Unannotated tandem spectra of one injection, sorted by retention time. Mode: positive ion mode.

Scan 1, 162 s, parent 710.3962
large (33-100%): 710.393
medium (8-33%): 74.098, 637.300, 581.255
small (0-8%): 650.387, 638.320, 650.416

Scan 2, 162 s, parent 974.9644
large (33-100%): 637.302, 974.962, 659.286, 638.303
medium (8-33%): 639.308, 654.325, 581.238, 640.317, 655.336
small (0-8%): 656.336, 582.245, 583.247, 662.327, 641.317, 966.447, 657.338, 337.292, 644.309, 643.321

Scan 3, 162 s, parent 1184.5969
large (33-100%): 531.273, 1184.597
medium (8-33%): 548.300, 637.301
small (0-8%): 397.198, 411.179, 119.085, 654.331, 307.116

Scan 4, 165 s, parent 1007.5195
large (33-100%): 637.305, 724.409
medium (8-33%): 654.332, 1007.524, 947.511, 581.242
small (0-8%): 638.310, 88.113, 737.278, 695.359

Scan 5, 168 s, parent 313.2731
large (33-100%): 149.023, 91.056, 313.278
medium (8-33%): 205.085
small (0-8%): 147.118, 121.030

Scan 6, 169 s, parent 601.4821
large (33-100%): 541.353, 323.280, 321.262
medium (8-33%): 559.370, 481.378, 199.025

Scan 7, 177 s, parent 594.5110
large (33-100%): 559.471, 577.475
medium (8-33%): 541.464, 279.227, 435.350, 391.361
small (0-8%): 463.382, 523.437, 261.183, 435.171, 387.313, 577.449, 119.086, 249.218, 109.102

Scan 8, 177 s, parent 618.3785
large (33-100%): 88.112, 600.444
medium (8-33%): 505.072, 343.029, 531.271

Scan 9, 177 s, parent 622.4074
large (33-100%): 622.403
medium (8-33%): 184.072

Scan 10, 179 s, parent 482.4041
large (33-100%): 283.171, 447.386, 357.075, 465.396, 283.050, 465.365, 133.086, 297.071
medium (8-33%): 225.063, 357.040, 299.082, 465.150, 283.189, 268.993, 411.368
small (0-8%): 277.249, 267.001, 211.026, 89.061

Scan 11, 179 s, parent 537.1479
large (33-100%): 371.102, 355.067, 481.160
medium (8-33%): 281.055, 223.066, 266.996, 285.028
small (0-8%): 211.015, 341.010, 299.068, 297.077, 215.083, 372.946, 159.014, 285.007, 282.050, 267.005, 73.048, 229.026

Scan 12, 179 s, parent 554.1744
large (33-100%): 371.101, 355.070, 223.064
medium (8-33%): 281.052, 554.175, 266.999, 537.148, 207.031, 297.082
small (0-8%): 285.010, 519.140, 299.062, 225.043, 341.016, 268.978, 73.048, 445.120, 429.087

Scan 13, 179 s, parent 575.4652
large (33-100%): 433.154, 575.467, 480.032
medium (8-33%): 464.001, 479.026, 540.068, 385.960, 401.985, 557.456, 335.177, 377.091, 533.364, 403.970, 400.981, 321.030, 271.206, 279.115
small (0-8%): 281.055, 557.434, 377.072, 197.078, 223.057

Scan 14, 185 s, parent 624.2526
large (33-100%): 624.251, 88.113
small (0-8%): 88.076

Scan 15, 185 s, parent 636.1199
large (33-100%): 525.014, 541.042, 462.998, 636.116, 384.953
medium (8-33%): 446.972, 480.998, 601.088, 576.096, 464.979, 601.062, 543.020, 525.046
small (0-8%): 100.112, 402.957, 559.067, 482.994, 462.946, 355.204, 355.220, 543.008

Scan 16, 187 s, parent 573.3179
large (33-100%): 573.322, 161.131
medium (8-33%): 513.325, 119.084, 439.244, 133.101, 397.202
small (0-8%): 513.205, 307.118, 453.179, 408.922, 555.430, 538.199, 538.445, 133.064, 187.110, 175.115, 511.182

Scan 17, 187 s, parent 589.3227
large (33-100%): 589.325
medium (8-33%): 59.061
small (0-8%): 416.005, 406.193, 195.035, 477.997, 441.283, 403.964

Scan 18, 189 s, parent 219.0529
large (33-100%): 98.976, 159.032
medium (8-33%): 159.000, 71.955
small (0-8%): 203.142

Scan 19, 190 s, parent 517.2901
large (33-100%): 119.086, 406.027, 424.044, 482.090, 422.078, 235.146, 237.161, 135.059, 198.078, 482.107, 397.194, 362.032
medium (8-33%): 517.295, 203.111, 406.041, 293.137, 133.063, 197.072, 473.369, 422.047, 344.016, 323.228

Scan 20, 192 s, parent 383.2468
large (33-100%): 323.226, 341.234
medium (8-33%): 383.241
small (0-8%): 81.070, 341.258

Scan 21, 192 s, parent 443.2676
large (33-100%): 323.225, 443.266, 309.209, 383.248, 341.234
medium (8-33%): 327.223
small (0-8%): 345.230, 401.255, 359.251, 341.255, 340.145

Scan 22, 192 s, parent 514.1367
large (33-100%): 403.030, 135.062, 479.095, 341.015
medium (8-33%): 386.999, 421.050, 419.066, 329.017, 197.076, 324.988, 343.002, 514.141, 497.105, 359.028
small (0-8%): 359.050, 197.088, 437.069, 73.060, 215.088

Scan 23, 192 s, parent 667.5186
large (33-100%): 667.515
medium (8-33%): 323.226, 309.208, 607.492, 341.236, 327.221
small (0-8%): 383.249, 401.265, 538.188, 625.522, 607.413, 649.512, 353.235, 345.236, 365.234, 542.058, 359.249, 625.545, 605.552

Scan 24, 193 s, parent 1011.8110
large (33-100%): 1011.810, 667.516
medium (8-33%): 727.538
small (0-8%): 951.788, 685.527, 309.207, 653.498, 635.492

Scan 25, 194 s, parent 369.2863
large (33-100%): 369.287
small (0-8%): 327.068

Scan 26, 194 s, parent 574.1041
large (33-100%): 539.068, 463.009, 479.032
medium (8-33%): 135.065, 402.965, 400.975, 197.074, 557.073, 384.957, 469.001, 481.002, 400.985, 384.939

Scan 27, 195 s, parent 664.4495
large (33-100%): 664.452
medium (8-33%): 184.072, 400.984, 463.006, 551.079
small (0-8%): 647.141, 279.232, 539.071, 418.983, 647.191, 491.029, 135.058, 551.042, 197.068, 525.011, 355.061

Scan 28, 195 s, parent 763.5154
large (33-100%): 763.514
medium (8-33%): 727.543, 309.208, 653.496, 635.495, 667.512, 419.220
small (0-8%): 401.258, 653.522, 327.220, 419.242, 383.246, 475.291, 727.504, 703.433, 365.234, 635.522, 401.411, 383.225, 560.069

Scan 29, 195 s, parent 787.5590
large (33-100%): 787.561, 443.266, 727.537, 667.516
medium (8-33%): 309.208, 383.246, 653.489
small (0-8%): 327.222, 635.486, 401.258, 674.061, 607.501, 635.465, 625.512, 752.117, 727.359, 685.517, 598.003

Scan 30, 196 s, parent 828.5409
large (33-100%): 828.534
medium (8-33%): 184.073, 810.516
small (0-8%): 792.519, 724.477, 706.490, 769.470

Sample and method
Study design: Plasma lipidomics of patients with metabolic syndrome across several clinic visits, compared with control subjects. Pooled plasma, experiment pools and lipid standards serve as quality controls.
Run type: pooled QC
Project: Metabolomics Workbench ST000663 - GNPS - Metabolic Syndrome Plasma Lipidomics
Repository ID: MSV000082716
